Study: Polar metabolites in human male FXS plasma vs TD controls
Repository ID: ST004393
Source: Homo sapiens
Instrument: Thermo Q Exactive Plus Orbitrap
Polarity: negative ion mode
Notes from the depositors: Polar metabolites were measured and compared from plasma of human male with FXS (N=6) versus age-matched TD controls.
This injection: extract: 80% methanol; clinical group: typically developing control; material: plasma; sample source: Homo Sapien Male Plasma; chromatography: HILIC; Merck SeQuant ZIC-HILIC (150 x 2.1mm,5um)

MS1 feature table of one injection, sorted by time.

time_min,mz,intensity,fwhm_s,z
1.10,79.029,1.0e5,48,-
1.10,84.019,9.3e4,6,-
1.10,149.054,9.2e4,42,-
1.10,154.061,8.9e4,14,-
1.10,123.030,8.7e4,17,-
1.10,76.987,8.6e4,6,-
1.10,155.045,7.7e4,10,-
1.10,123.066,7.6e4,6,-
1.10,139.014,7.0e4,35,-
1.10,150.041,6.7e4,6,-
1.10,126.030,6.6e4,9,-
1.12,218.104,8.8e4,13,-
1.14,152.038,7.5e4,22,-
1.17,136.014,1.2e5,39,-
1.17,106.048,7.8e4,23,-
1.17,149.071,6.8e4,6,-
1.17,137.054,6.5e4,17,-
1.19,212.057,1.0e5,56,-
1.19,197.083,8.2e4,48,-
1.19,187.098,6.7e4,19,-
1.27,217.073,1.1e5,33,-
1.27,100.984,9.9e4,62,-
1.27,133.991,8.0e4,71,-
1.27,167.045,6.9e4,9,-
1.27,131.043,6.6e4,22,-
1.27,154.050,6.6e4,13,-
1.29,79.956,1.6e5,61,-
1.29,157.086,7.3e4,20,-
1.29,90.970,6.8e4,6,-
1.31,148.039,6.8e4,52,-
1.34,107.037,2.1e5,7,-
1.34,155.035,1.9e5,38,-
1.34,189.041,1.1e5,38,-
1.34,115.029,1.1e5,33,-
1.34,187.073,1.0e5,29,-
1.34,201.089,1.0e5,30,-
1.34,218.068,1.0e5,30,-
1.34,218.104,9.2e4,9,-
1.34,135.038,8.7e4,38,-
1.34,180.077,8.5e4,49,-
1.34,186.041,7.6e4,9,-
1.34,139.014,7.6e4,19,-
1.34,215.057,7.1e4,7,-
1.36,203.093,2.0e5,49,-
1.36,147.030,1.7e5,36,-
1.36,169.051,1.4e5,56,-
1.36,215.093,1.2e5,13,-
1.36,94.040,9.6e4,19,-
1.36,170.046,9.6e4,32,-
1.36,121.059,8.9e4,36,-
1.36,84.019,8.7e4,19,-
1.36,96.044,8.6e4,58,-
1.36,106.036,8.5e4,36,-
1.36,123.030,8.5e4,16,-
1.36,119.043,8.2e4,32,-
1.36,122.054,7.9e4,22,-
1.36,154.061,7.8e4,19,-
1.36,178.073,7.7e4,22,-
1.36,153.066,6.8e4,59,-
1.36,219.088,6.5e4,14,-
1.39,123.066,8.1e4,20,-
1.39,126.030,7.3e4,22,-
1.41,164.034,6.5e4,27,-
1.43,162.041,7.4e4,26,-
1.43,150.041,6.7e4,26,-
1.46,144.019,9.1e4,30,-
1.46,73.016,7.0e4,20,-
1.46,90.026,7.0e4,12,-
1.46,162.019,6.8e4,10,-
1.46,138.055,6.5e4,23,-
1.51,99.044,6.8e4,40,-
1.53,121.028,2.5e5,68,-
1.53,90.970,7.3e4,22,-
1.55,144.066,7.8e4,25,-
1.58,100.998,1.1e5,19,-
1.58,215.093,9.0e4,19,-
1.58,93.045,7.7e4,13,-
1.58,220.084,7.5e4,4,-
1.58,76.987,6.6e4,6,-
1.60,157.086,7.1e4,13,-
1.63,134.972,7.4e4,38,-
1.63,139.003,7.3e4,22,-
1.65,105.018,6.6e4,7,-
1.75,90.008,7.4e5,20,-
1.75,509.331,8.6e4,6,-
1.75,332.174,1.6e5,9,2
1.75,495.316,1.0e5,7,-
1.75,639.270,8.0e4,4,-
1.75,513.166,7.1e4,6,-
1.77,280.242,2.3e5,4,-
1.77,498.931,2.2e5,7,-
1.77,325.167,9.0e4,4,-
1.80,534.303,2.9e5,7,1
1.80,417.211,2.0e5,6,-
1.80,290.254,1.4e5,9,-
1.80,418.974,1.1e5,7,-
1.80,264.210,4.5e5,9,2
1.80,421.227,2.9e5,7,1
1.80,584.300,2.5e5,9,-
1.80,353.201,9.3e4,4,-
1.80,321.211,8.2e4,6,-
1.82,885.552,7.5e5,9,1
1.82,284.236,2.4e5,7,-
1.82,484.306,2.2e5,6,-
1.82,273.717,2.1e5,8,-
1.82,310.252,1.8e5,4,-
1.82,251.703,1.7e5,7,-
1.82,309.174,1.6e5,7,-
1.82,294.620,1.6e5,9,-
1.82,393.374,9.2e4,7,-
1.82,433.369,8.0e4,4,-
1.82,279.735,5.3e5,7,-
1.82,277.719,5.0e5,7,-
1.82,265.218,3.3e5,9,2
1.82,289.748,2.6e5,10,-
1.82,533.458,2.2e5,7,1
1.82,353.216,1.9e5,7,-
1.82,515.411,1.8e5,12,-
1.82,353.343,1.7e5,7,-
1.82,280.743,1.7e5,6,-
1.82,527.412,1.7e5,6,-
1.82,381.374,1.7e5,7,-
1.82,489.278,1.6e5,6,-
1.82,591.391,1.5e5,10,-
1.82,367.231,1.4e5,5,-
1.82,661.440,1.4e5,7,-
1.82,553.428,1.2e5,10,-
1.82,337.311,1.1e5,7,-
1.82,532.446,1.1e5,6,-
1.82,257.703,1.0e5,6,-
1.82,621.510,1.0e5,7,-
1.82,479.284,8.2e4,7,-
1.82,379.358,7.7e4,6,-
1.84,274.725,5.2e5,7,-
1.84,275.231,4.7e5,9,2
1.84,238.194,3.9e5,7,-
1.84,561.490,3.3e5,14,1
1.84,411.385,2.9e5,10,-
1.84,505.427,2.1e5,13,-
1.84,266.225,1.8e5,9,-
1.84,395.389,1.8e5,7,-
1.84,423.385,1.5e5,13,-
1.84,257.685,1.5e5,8,-
1.84,279.164,1.4e5,5,-
1.84,429.374,1.3e5,9,-
1.84,581.515,1.2e5,9,-
1.84,271.199,9.6e4,6,-
1.84,341.179,9.6e4,6,-
1.84,312.291,9.1e4,6,-
1.85,529.427,5.9e5,11,1
1.85,589.448,5.6e5,16,-
1.85,261.215,3.9e5,11,2
1.85,327.233,3.9e5,10,1
1.85,499.380,3.5e5,11,1
1.85,439.379,2.9e5,12,-
1.85,409.369,2.4e5,10,-
1.85,327.291,2.2e5,12,-
1.85,395.190,2.1e5,9,-
1.85,257.202,1.9e5,10,-
1.85,365.343,1.6e5,7,-
1.85,463.379,1.5e5,13,-
1.85,479.411,1.4e5,9,-
1.85,321.174,1.4e5,6,-
1.85,415.358,1.3e5,5,-
1.85,421.369,1.3e5,10,-
1.85,453.396,1.2e5,7,-
1.85,407.353,7.9e4,7,-
1.87,246.905,8.4e5,8,-
1.87,501.396,8.2e5,13,1
1.87,223.672,7.2e5,10,-
1.87,567.464,7.0e5,13,1
1.87,237.186,6.5e5,7,2
1.87,503.412,6.1e5,10,1
1.87,289.247,6.1e5,10,-
1.87,282.220,6.1e5,9,2
1.87,579.500,5.9e5,11,1
1.87,551.469,5.7e5,13,1
1.87,475.380,5.6e5,10,1
1.87,294.220,5.5e5,7,-
1.87,272.207,5.5e5,5,2
1.87,435.348,5.2e5,9,1
1.87,556.446,4.4e5,14,-
1.87,285.215,4.1e5,9,2
1.87,437.364,4.0e5,10,1
1.87,266.189,3.8e5,11,-
1.87,255.698,3.6e5,5,-
1.87,477.395,3.5e5,14,-
1.87,307.264,3.5e5,10,-
1.87,171.102,3.3e5,18,-
1.87,471.348,3.0e5,12,1
1.87,249.186,2.8e5,13,2
1.87,563.432,2.6e5,17,-
1.87,265.181,2.4e5,11,-
1.87,276.202,2.3e5,12,-
1.87,165.040,2.0e5,7,-
1.87,252.210,2.0e5,10,-
1.87,230.178,1.9e5,9,-
1.87,548.441,1.8e5,16,-
1.87,304.735,1.8e5,4,-
1.87,303.225,1.7e5,9,-
